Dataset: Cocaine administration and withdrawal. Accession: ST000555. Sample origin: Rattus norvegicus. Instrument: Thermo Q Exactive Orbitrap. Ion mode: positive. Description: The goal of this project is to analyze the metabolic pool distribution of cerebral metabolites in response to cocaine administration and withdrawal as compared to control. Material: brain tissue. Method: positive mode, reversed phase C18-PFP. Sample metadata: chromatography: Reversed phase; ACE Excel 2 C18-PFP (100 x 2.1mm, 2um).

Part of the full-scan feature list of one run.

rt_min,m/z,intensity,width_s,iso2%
4.84,896.4,1.7e5,3,-
4.84,966.3,1.6e5,4,-
4.84,924.1,5.2e5,2,-
4.84,963.9,5.0e5,2,-
4.84,982.6,4.9e5,2,-
4.84,912.3,3.4e5,1,-
4.84,988.2,3.4e5,4,-
4.84,993.5,3.1e5,2,-
4.84,946.1,3.1e5,2,-
4.84,904.0,2.8e5,2,24
4.84,906.7,2.8e5,5,-
4.84,967.4,2.7e5,2,-
4.84,992.5,2.6e5,2,-
4.84,972.0,2.6e5,3,-
4.84,997.5,2.5e5,5,-
4.84,941.1,2.3e5,2,-
4.84,966.5,2.1e5,3,-
4.84,959.2,1.8e5,2,-
4.84,918.2,1.8e5,2,-
4.84,813.9,1.7e5,4,-
4.84,938.2,1.7e5,1,-
4.85,999.7,4.0e5,2,-
4.85,961.3,3.6e5,3,-
4.85,930.2,2.4e5,4,-
4.85,940.4,1.9e5,4,-
4.85,960.1,1.9e5,4,-
4.86,927.9,1.6e5,2,-
4.87,903.3,2.1e5,4,-
4.88,827.0,3.6e5,2,-
4.88,969.4,3.5e5,2,-
4.88,780.9,2.5e5,2,-
4.88,878.8,2.3e5,3,-
4.88,803.5,2.0e5,3,-
4.88,225.2,4.9e5,2,-
4.88,937.1,2.6e5,2,-
4.89,803.2,2.0e5,4,-
4.89,999.1,1.6e5,2,-
4.90,852.0,3.2e5,4,26
4.90,186.3,2.6e5,2,-
4.90,896.6,1.6e5,3,-
4.97,209.2,7.8e5,2,-
5.00,468.1,2.9e5,2,9
5.02,95.9,2.0e5,9,-
5.07,330.1,2.9e5,2,-
5.08,288.3,1.6e5,2,-
5.09,306.2,6.6e6,2,3
5.09,289.0,1.3e6,2,-
5.09,311.3,7.0e5,2,-
5.10,400.4,4.8e5,2,6
5.11,400.3,4.6e5,3,7
5.11,426.4,5.6e5,1,-
5.11,540.2,3.6e5,2,8
5.11,325.0,2.2e5,2,-
5.13,246.1,3.5e5,2,-
5.13,229.2,2.5e5,2,14
5.13,283.3,1.8e5,2,-
5.15,260.1,3.9e5,2,-
5.15,198.9,2.1e5,24,-
5.16,428.4,2.0e5,2,-
5.16,354.3,1.6e5,2,-
5.16,324.4,4.9e6,2,4
5.16,323.5,9.2e5,2,-
5.16,346.3,4.4e5,2,7
5.16,669.2,2.5e5,2,13
5.16,383.0,1.7e5,1,-
5.18,332.0,8.7e5,2,-
5.18,337.3,4.3e5,2,-
5.19,612.2,1.9e5,2,13
5.20,426.1,2.4e5,3,-
5.24,284.1,1.8e5,2,-
5.24,314.1,1.7e5,2,-
5.24,262.1,2.0e5,2,-
5.25,329.8,2.6e5,2,-
5.26,378.2,1.5e7,2,3
5.26,361.1,5.6e6,2,3
5.26,383.4,2.1e6,2,3
5.27,334.0,5.8e5,1,-
5.28,279.1,4.8e5,3,-
5.28,339.3,2.1e5,2,-
5.28,301.2,2.0e5,3,-
5.31,340.2,3.0e5,2,-
5.33,102.2,4.4e5,7,-
5.33,290.1,2.2e5,4,12
5.36,316.1,1.7e5,2,-
5.37,87.1,5.0e5,23,-
5.38,542.4,7.3e5,2,7
5.38,564.3,1.8e5,2,-
5.38,500.2,2.2e5,2,-
5.39,450.2,1.6e7,2,5
5.39,433.1,6.3e6,2,4
5.39,455.4,3.9e6,2,5
5.39,492.1,1.9e5,2,-
5.40,518.4,2.7e5,2,-
5.40,271.2,1.6e5,2,-
5.40,476.2,2.2e5,2,-
5.42,368.1,8.8e5,2,-
5.42,373.4,2.5e5,2,-
5.42,494.4,8.6e5,2,6
5.42,102.2,3.5e5,5,-
5.42,516.3,2.1e5,2,-
5.43,316.1,1.9e5,2,-
5.44,714.3,9.8e5,2,11
5.44,318.1,5.8e5,2,-
5.44,719.6,3.3e5,2,17
5.45,544.4,8.8e5,2,15
5.45,566.3,3.2e5,2,9
5.46,502.3,2.7e5,2,-
5.47,520.4,8.5e5,1,-
5.47,542.3,1.9e5,2,-
5.48,394.1,1.9e6,1,4
5.48,399.4,6.2e5,1,-
5.48,478.3,5.3e5,2,-
5.48,377.4,1.9e5,1,-
5.48,500.4,1.8e5,2,-
5.49,522.3,1.4e7,2,6
5.49,527.5,5.0e6,2,7
5.49,505.2,3.9e6,2,6
5.49,564.1,1.9e5,2,-
5.50,370.2,3.0e6,2,4
5.50,375.4,8.3e5,2,-
5.50,353.2,3.8e5,2,-
5.50,727.6,2.1e5,2,-
5.53,642.3,4.9e5,2,11
5.53,678.6,2.7e5,1,-
5.53,544.3,1.8e5,2,-
5.54,346.1,1.5e6,2,5
5.54,480.2,7.2e5,2,9
5.54,351.3,4.6e5,2,-
5.54,496.4,6.9e5,2,8
5.54,420.2,3.9e5,2,-
5.54,518.3,2.9e5,2,-
5.54,425.4,2.2e5,2,-
5.55,401.4,1.2e6,2,5
5.55,778.7,7.1e5,2,-
5.55,379.3,4.5e5,2,-
5.56,396.2,3.9e6,2,5
5.57,522.4,2.1e6,2,6
5.57,544.4,9.9e5,1,-
5.57,844.9,2.0e5,1,-
5.58,594.3,7.9e6,2,7
5.58,599.6,4.0e6,2,8
5.58,577.1,2.3e6,2,7
5.58,480.3,1.2e6,2,-
5.58,325.3,3.9e5,2,-
5.58,959.2,3.0e5,2,-
5.58,502.3,2.8e5,2,-
5.58,320.2,6.5e5,2,-
5.58,303.3,4.9e5,2,-
5.58,355.2,3.4e5,2,13
5.58,730.7,2.8e5,2,-
5.59,372.2,1.9e6,2,4
5.59,377.3,8.5e5,2,-
5.59,730.0,3.1e5,2,-
5.60,422.2,7.0e5,2,-
5.60,427.4,6.2e5,2,-
5.60,335.3,1.7e5,2,-
5.61,301.3,4.8e5,2,-
5.61,296.2,4.6e5,2,6
5.61,279.3,2.5e5,2,-
5.63,456.3,3.3e5,2,-
5.63,461.4,2.3e5,2,14
5.64,398.2,7.0e5,2,6
5.65,403.4,6.2e5,2,-
5.65,346.2,1.1e6,2,-
5.65,351.3,1.1e6,2,-
5.65,329.4,1.7e5,2,-
5.67,666.4,6.0e6,2,8
5.67,671.6,3.5e6,2,9
5.67,649.2,1.1e6,2,10
5.67,460.4,2.0e5,2,-
5.67,304.4,1.6e5,3,-
5.67,282.4,1.8e5,3,-
5.67,708.5,1.6e5,3,-
5.68,348.1,6.9e5,2,-
5.68,353.4,6.7e5,2,-
5.68,665.7,3.4e5,3,-
5.69,327.3,1.5e6,2,-
5.69,322.2,1.4e6,2,4
5.69,305.4,6.6e5,2,6
5.70,424.2,1.8e5,2,14
5.70,429.4,1.8e5,2,-
5.71,374.1,8.1e6,2,3
5.71,734.7,7.1e6,2,7
5.71,357.2,1.3e6,2,-
5.71,732.6,1.7e5,3,-
5.72,379.3,3.5e6,2,4
5.72,733.5,5.5e5,3,-
5.72,96.8,3.7e5,2,-
5.73,353.3,1.3e6,2,4
5.73,348.2,1.2e6,2,4
5.73,331.4,4.3e5,2,-
5.73,298.1,2.1e5,2,-
5.73,303.3,1.9e5,2,-
5.73,281.2,1.7e5,2,-
5.76,738.3,7.9e5,2,14
5.76,743.7,2.3e5,2,20
5.76,378.3,1.9e5,2,-
5.79,324.2,4.5e5,2,5
5.79,329.3,4.3e5,2,-
5.79,307.3,2.5e5,2,12
